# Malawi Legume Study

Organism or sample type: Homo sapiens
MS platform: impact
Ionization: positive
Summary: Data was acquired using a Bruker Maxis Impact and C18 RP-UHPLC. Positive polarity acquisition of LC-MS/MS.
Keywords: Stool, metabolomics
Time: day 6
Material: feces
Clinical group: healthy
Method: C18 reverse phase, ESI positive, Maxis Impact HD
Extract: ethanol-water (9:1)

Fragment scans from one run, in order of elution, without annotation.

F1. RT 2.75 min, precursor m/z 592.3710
mz,intensity
592.3677,59
575.3622,9
461.0314,10
450.1750,7
321.1273,9
273.1289,8
158.1168,100
158.0856,8
156.0763,11
116.1095,22

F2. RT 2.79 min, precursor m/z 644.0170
mz,intensity
641.5438,27
641.4987,21
641.0088,89
602.0280,100
572.2467,30
457.9973,21
365.1229,19
362.7054,19
350.1181,20
314.1508,19

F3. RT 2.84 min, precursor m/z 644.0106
mz,intensity
644.0070,100
641.0211,11
641.0010,10
603.0243,8
398.9563,6
373.0562,6
341.1267,6
303.9962,5
253.1211,7
247.9421,11

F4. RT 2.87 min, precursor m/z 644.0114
mz,intensity
644.0073,100
642.0062,6
641.4958,16
641.0015,25
622.0300,8
602.0375,18
582.0135,7
426.2025,8
302.0240,8
229.0945,8

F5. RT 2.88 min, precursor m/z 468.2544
mz,intensity
468.2509,100
391.2133,12
322.2026,15
292.2015,18
234.1107,22
229.1643,12
204.1029,12
177.0529,31
147.0408,12
80.9498,13

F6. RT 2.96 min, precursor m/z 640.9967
mz,intensity
625.7879,67
603.0266,69
602.0193,100
561.8044,83
529.1419,63
384.8648,69
363.0273,60
353.9543,62
337.1034,88
317.8033,63

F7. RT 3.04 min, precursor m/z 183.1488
mz,intensity
183.1458,60
177.9827,7
159.9683,35
158.9555,8
156.1382,100
137.0985,6
126.0529,6
117.9472,6
97.9667,15
94.9988,6

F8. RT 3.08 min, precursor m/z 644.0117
mz,intensity
644.0089,100
642.0299,7
641.5058,7
641.0107,22
602.0146,13
582.0262,8
540.0008,7
519.9977,7
311.9834,8
265.1196,8

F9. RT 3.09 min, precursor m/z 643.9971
mz,intensity
642.3299,31
642.0104,28
641.5098,87
641.0108,100
622.0283,30
603.0295,29
602.0228,79
530.6567,29
409.2343,37
318.0009,38

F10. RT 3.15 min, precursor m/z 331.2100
mz,intensity
331.2080,100
329.1936,14
324.1638,5
313.2069,5
311.3015,7
287.0503,7
181.1298,5
174.9076,5
149.0598,41
105.0304,4

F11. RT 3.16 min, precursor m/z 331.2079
mz,intensity
331.2116,100
329.1922,8
281.9766,3
263.0846,2
234.0956,2
199.9912,2
195.0349,3
171.1008,2
149.0599,41
76.1051,3

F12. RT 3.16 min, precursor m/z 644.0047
mz,intensity
644.0087,100
641.5049,8
640.9990,22
640.6896,6
613.7930,6
602.0381,9
570.6556,6
501.9642,5
405.4308,6
265.0153,6

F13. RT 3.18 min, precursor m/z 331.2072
mz,intensity
331.2101,100
329.1893,6
272.0158,2
266.2667,2
200.0407,2
177.1151,2
167.1483,2
164.1437,2
150.0623,6
149.0582,28

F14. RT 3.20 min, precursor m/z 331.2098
mz,intensity
331.2108,100
329.1894,7
255.1081,5
255.0724,3
224.9742,4
193.0439,3
175.1489,4
166.0947,4
149.0579,47
105.0330,5

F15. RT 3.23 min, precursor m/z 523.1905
mz,intensity
459.1479,13
385.1120,12
347.1610,22
301.1171,100
284.1153,14
283.1082,40
257.1340,14
255.1119,63
242.1041,18
241.0963,29

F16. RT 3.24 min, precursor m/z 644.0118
mz,intensity
644.0085,100
641.5003,6
641.0056,14
602.0136,10
592.0270,8
480.0655,7
438.2325,6
269.0773,7
170.9755,6
145.0355,8

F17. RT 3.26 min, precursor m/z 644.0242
mz,intensity
640.9964,67
640.3900,27
603.0167,33
602.0287,100
520.7288,28
518.0723,24
479.9911,28
477.0137,26
252.9250,22
177.0542,28

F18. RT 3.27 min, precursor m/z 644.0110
mz,intensity
644.0113,100
641.0044,20
622.0343,7
602.0203,7
573.5239,6
485.2996,6
357.8786,6
331.1161,7
331.0860,5
287.9483,7

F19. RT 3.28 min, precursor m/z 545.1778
mz,intensity
545.1794,100
499.1281,97
499.0355,23
436.0292,15
369.1429,44
337.0943,15
324.1031,17
324.0522,12
323.0985,93
279.1075,17

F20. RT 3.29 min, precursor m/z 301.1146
mz,intensity
301.1151,41
284.1115,11
283.2154,13
283.1081,100
256.0925,17
255.1129,47
251.0061,13
242.0809,11
236.0576,12
162.0551,12

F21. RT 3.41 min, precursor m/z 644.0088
mz,intensity
644.0087,100
641.5010,7
641.1602,7
641.0102,10
638.6007,8
602.0279,6
365.1425,6
332.1998,6
250.0894,6
217.0826,7

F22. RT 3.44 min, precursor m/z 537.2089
mz,intensity
361.1733,100
343.1610,51
315.1348,24
298.1296,23
297.1233,78
289.1571,23
256.1157,40
255.1114,85
243.1141,30
227.1196,20

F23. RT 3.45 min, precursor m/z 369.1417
mz,intensity
369.1408,100
353.1264,4
349.0019,4
338.9979,4
324.0890,5
323.1005,57
279.1133,8
269.9355,3
247.9310,5
212.9115,4

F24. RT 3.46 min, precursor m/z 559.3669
mz,intensity
559.3752,7
540.3524,15
523.3470,6
522.3547,8
383.1521,12
159.1205,11
158.1179,100
116.1052,47
116.0777,6
113.0581,6

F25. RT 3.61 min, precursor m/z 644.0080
mz,intensity
644.0098,100
641.0070,18
537.0563,6
526.2540,8
503.2760,6
415.3322,7
355.1923,7
275.8740,6
250.9273,6
140.0665,6

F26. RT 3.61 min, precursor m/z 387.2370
mz,intensity
387.2316,100
376.9841,24
371.2590,27
303.1974,27
280.8693,18
260.1076,22
176.1435,22
148.0745,18
145.1024,20
126.0877,22

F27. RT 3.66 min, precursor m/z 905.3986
mz,intensity
905.4008,100
845.5902,10
737.2941,9
651.0674,14
630.6475,11
624.4632,10
520.0841,15
468.4635,9
423.1451,9
133.0649,9

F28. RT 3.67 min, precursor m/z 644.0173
mz,intensity
644.0098,100
641.5221,8
641.0013,24
629.1901,8
602.0312,12
526.2543,8
413.3176,8
371.9718,10
235.9179,7
87.0605,7

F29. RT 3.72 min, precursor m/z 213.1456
mz,intensity
213.1465,100
196.1468,6
181.1157,6
175.0825,8
162.0018,8
149.9447,6
144.0003,6
131.9294,5
115.9999,5
87.0438,6

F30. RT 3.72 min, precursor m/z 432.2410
mz,intensity
432.2442,100
414.2296,21
412.2140,16
396.2340,16
293.2145,24
258.1172,13
240.1061,15
227.1184,13
209.7585,13
177.1283,13

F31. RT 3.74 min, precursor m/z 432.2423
mz,intensity
432.2414,100
430.2918,12
414.2292,14
304.1186,21
301.1234,11
293.2106,16
258.1154,11
255.0986,10
240.1041,15
219.1256,10

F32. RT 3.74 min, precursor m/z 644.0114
mz,intensity
644.0079,100
642.4006,8
641.0096,14
602.0110,8
410.0163,5
355.0861,11
341.0833,6
233.0122,6
191.1068,6
81.0322,5

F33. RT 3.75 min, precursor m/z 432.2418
mz,intensity
432.2448,100
415.1122,12
414.2334,13
391.0275,10
311.2305,13
304.1216,18
293.2203,17
286.1168,17
268.1050,10
240.1051,11

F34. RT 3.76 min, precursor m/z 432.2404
mz,intensity
432.2409,100
416.2536,7
414.2351,18
304.1199,14
293.2161,19
240.1025,9
222.0971,9
207.0767,7
181.1174,9
175.0415,7

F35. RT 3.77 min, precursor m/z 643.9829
mz,intensity
642.0120,46
641.8926,45
641.5152,45
641.0114,100
640.9683,64
602.0297,74
571.1730,42
522.9581,46
261.0687,46
177.0556,71

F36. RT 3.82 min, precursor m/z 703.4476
mz,intensity
703.4550,7
644.0173,28
559.3676,25
558.3641,75
541.3735,6
540.3564,23
522.3446,17
158.1173,100
127.0746,6
116.1085,18

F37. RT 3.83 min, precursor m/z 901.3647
mz,intensity
901.3660,100
615.9994,9
595.2138,8
541.1949,9
540.8325,7
445.6817,10
320.0987,9
266.1490,8
177.0558,10
145.0380,10

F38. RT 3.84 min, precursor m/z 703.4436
mz,intensity
644.0183,40
559.3643,19
558.3683,67
540.3578,29
522.3436,36
176.1250,9
159.1202,14
158.1172,100
127.0766,25
116.1066,23

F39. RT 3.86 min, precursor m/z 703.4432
mz,intensity
559.3693,26
558.3633,66
540.3540,14
522.3427,12
464.2970,9
159.1226,9
158.1170,100
127.0743,16
123.0776,9
116.1087,9

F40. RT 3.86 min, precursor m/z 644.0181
mz,intensity
644.0131,100
640.9932,36
629.5800,10
603.0323,13
602.0032,17
433.9981,11
377.1233,10
345.1308,13
335.9434,10
288.1495,18

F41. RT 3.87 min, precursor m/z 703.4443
mz,intensity
644.0128,13
559.3658,27
558.3635,93
541.3572,12
540.3605,16
522.3474,17
159.1209,21
158.1172,100
123.0772,11
116.1068,15

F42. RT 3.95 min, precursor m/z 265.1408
mz,intensity
265.1426,100
254.1394,8
242.1327,39
234.9969,7
224.1251,19
182.1090,12
170.0798,7
161.1303,8
135.1194,8
81.0616,9

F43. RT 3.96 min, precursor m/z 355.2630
mz,intensity
355.2646,100
353.2578,13
353.1598,12
328.1475,9
303.9076,10
273.1903,10
241.0801,9
213.1634,12
178.1321,9
168.9458,11

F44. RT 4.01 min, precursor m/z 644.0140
mz,intensity
644.0087,100
641.0015,14
640.3371,6
602.0195,11
550.7752,6
517.9946,5
415.3273,8
398.0975,6
379.3013,7
308.1126,5

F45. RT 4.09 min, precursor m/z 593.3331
mz,intensity
593.3244,100
591.3168,78
416.9850,13
344.1743,35
343.1623,97
294.2093,13
293.2093,19
228.1802,12
227.0625,10
154.0238,14

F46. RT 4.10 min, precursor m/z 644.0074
mz,intensity
644.0129,100
640.9963,19
602.0220,14
549.7023,8
445.9603,8
415.3382,12
264.2689,11
226.1140,8
177.0530,11
131.0849,9

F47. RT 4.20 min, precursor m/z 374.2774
mz,intensity
374.2742,32
356.2695,22
355.2630,100
337.2480,13
247.9325,17
213.1678,25
201.1624,15
199.1459,17
161.1334,12
147.1162,13

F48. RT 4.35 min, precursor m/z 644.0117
mz,intensity
644.0109,100
641.0034,13
623.0453,7
474.1301,8
423.8360,7
344.1849,9
209.0840,8
204.1150,8
136.0054,9
89.0604,8

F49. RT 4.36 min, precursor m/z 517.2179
mz,intensity
517.2185,34
515.2508,8
383.2102,7
337.2023,7
331.2151,8
223.0453,7
197.0792,10
182.9897,7
160.9485,10
142.9382,100

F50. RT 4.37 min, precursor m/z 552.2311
mz,intensity
530.2106,22
529.2166,100
511.2046,55
493.1931,20
449.2533,16
432.2442,17
431.2460,29
413.2344,37
396.2341,12
395.2264,17

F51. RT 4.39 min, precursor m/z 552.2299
mz,intensity
530.2187,21
529.2156,100
512.2094,8
511.2075,32
493.1999,16
431.2425,22
415.2416,8
414.2424,11
413.2346,35
395.2271,11

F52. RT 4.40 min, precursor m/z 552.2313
mz,intensity
547.2316,10
531.2153,7
530.2202,22
529.2148,100
511.2036,31
493.1915,27
431.2424,17
414.2366,8
413.2390,50
395.2235,18

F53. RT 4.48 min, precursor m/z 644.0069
mz,intensity
644.0060,100
641.2497,13
511.0072,10
470.2328,12
396.9458,10
333.1777,13
171.0084,13
168.1097,10
142.9349,11
141.0139,10

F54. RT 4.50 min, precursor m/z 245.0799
mz,intensity
242.1292,13
241.1273,100
233.1270,24
232.1235,30
225.1144,10
224.8898,11
223.1171,18
186.0927,9
184.0950,10
175.0674,9

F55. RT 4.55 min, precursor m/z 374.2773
mz,intensity
374.2772,10
356.2667,30
355.2634,100
337.2518,5
254.2029,6
245.1532,7
239.1802,9
213.1636,5
159.1167,6
145.1012,5

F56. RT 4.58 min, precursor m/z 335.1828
mz,intensity
335.1825,100
333.2314,2
333.2035,2
325.1373,2
277.1736,2
260.0415,3
188.0644,2
176.9447,2
153.0812,2
150.0623,3

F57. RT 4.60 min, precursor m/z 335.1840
mz,intensity
335.1840,100
333.2018,7
311.1877,5
309.1067,4
297.3600,5
264.1620,4
207.0541,5
178.0068,5
149.0594,6
142.0639,4

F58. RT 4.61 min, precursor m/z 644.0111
mz,intensity
644.0110,100
641.0013,17
549.0876,7
530.2321,6
509.1078,7
420.2020,5
371.2274,5
336.2553,6
248.8693,5
120.0785,5

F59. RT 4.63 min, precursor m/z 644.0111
mz,intensity
644.0090,100
641.4890,7
641.0115,25
622.0252,6
544.2368,7
448.1333,6
406.1159,5
383.1988,5
223.0238,6
175.1133,5

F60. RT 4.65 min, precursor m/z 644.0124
mz,intensity
644.0110,100
641.0079,15
619.2440,4
619.0048,5
573.2748,7
556.9026,4
432.7158,4
314.1189,4
177.0584,4
86.0993,7
